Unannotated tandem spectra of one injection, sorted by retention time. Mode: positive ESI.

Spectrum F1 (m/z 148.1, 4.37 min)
intense: 130.0, 61.9 | moderate: 56.9, 89.0, 71.9, 148.1

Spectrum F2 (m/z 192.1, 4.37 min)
intense: 150.9, 56.9, 192.1 | moderate: 132.9, 133.9, 132.9, 109.9, 92.9, 173.9, 72.9, 145.9, 133.9, 100.9

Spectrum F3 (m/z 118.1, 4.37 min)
intense: 72.9, 58.1, 118.1 | moderate: 71.9, 55.9, 59.1, 89.9 | faint: 117.7, 59.9, 56.9, 76.9, 76.9, 100.9

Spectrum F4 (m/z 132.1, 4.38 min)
intense: 90.9 | moderate: 72.9, 73.9, 71.9 | faint: 72.9, 89.9, 55.9, 90.9, 62.9, 131.9, 103.9, 55.9, 115.0, 90.2, 89.9

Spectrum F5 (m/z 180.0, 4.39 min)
intense: 121.0

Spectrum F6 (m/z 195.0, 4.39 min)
intense: 195.1 | moderate: 136.0, 135.0, 151.9, 195.1, 163.1 | faint: 107.0

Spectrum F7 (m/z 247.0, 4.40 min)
intense: 247.1, 247.1, 247.1, 247.1 | moderate: 246.9, 247.0, 172.9, 129.0

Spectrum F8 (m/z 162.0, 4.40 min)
intense: 73.0, 116.1 | moderate: 162.1, 70.1 | faint: 144.0, 100.0, 72.8

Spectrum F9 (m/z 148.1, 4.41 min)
intense: 61.9, 148.1, 103.0, 71.9 | moderate: 72.9

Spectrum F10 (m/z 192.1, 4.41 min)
intense: 132.9 | moderate: 71.9, 160.9, 150.9, 133.9, 55.9, 150.9, 72.9, 56.9, 109.9

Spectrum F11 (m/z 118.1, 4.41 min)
intense: 72.9, 58.1, 118.1, 55.9 | moderate: 71.9, 59.1, 89.9, 76.9 | faint: 59.9, 68.9, 57.9, 89.9, 56.9, 59.0

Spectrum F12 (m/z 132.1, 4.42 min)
intense: 90.9 | moderate: 72.9, 131.9, 73.9, 55.9, 62.9, 71.9, 114.0 | faint: 132.0, 89.9, 89.9, 90.9, 118.9, 104.0, 56.9

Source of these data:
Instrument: ABI Sciex 5600 TripleTOF
Study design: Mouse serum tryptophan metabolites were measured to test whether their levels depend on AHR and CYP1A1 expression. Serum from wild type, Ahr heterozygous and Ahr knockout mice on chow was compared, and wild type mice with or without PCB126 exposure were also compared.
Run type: standard
Sample: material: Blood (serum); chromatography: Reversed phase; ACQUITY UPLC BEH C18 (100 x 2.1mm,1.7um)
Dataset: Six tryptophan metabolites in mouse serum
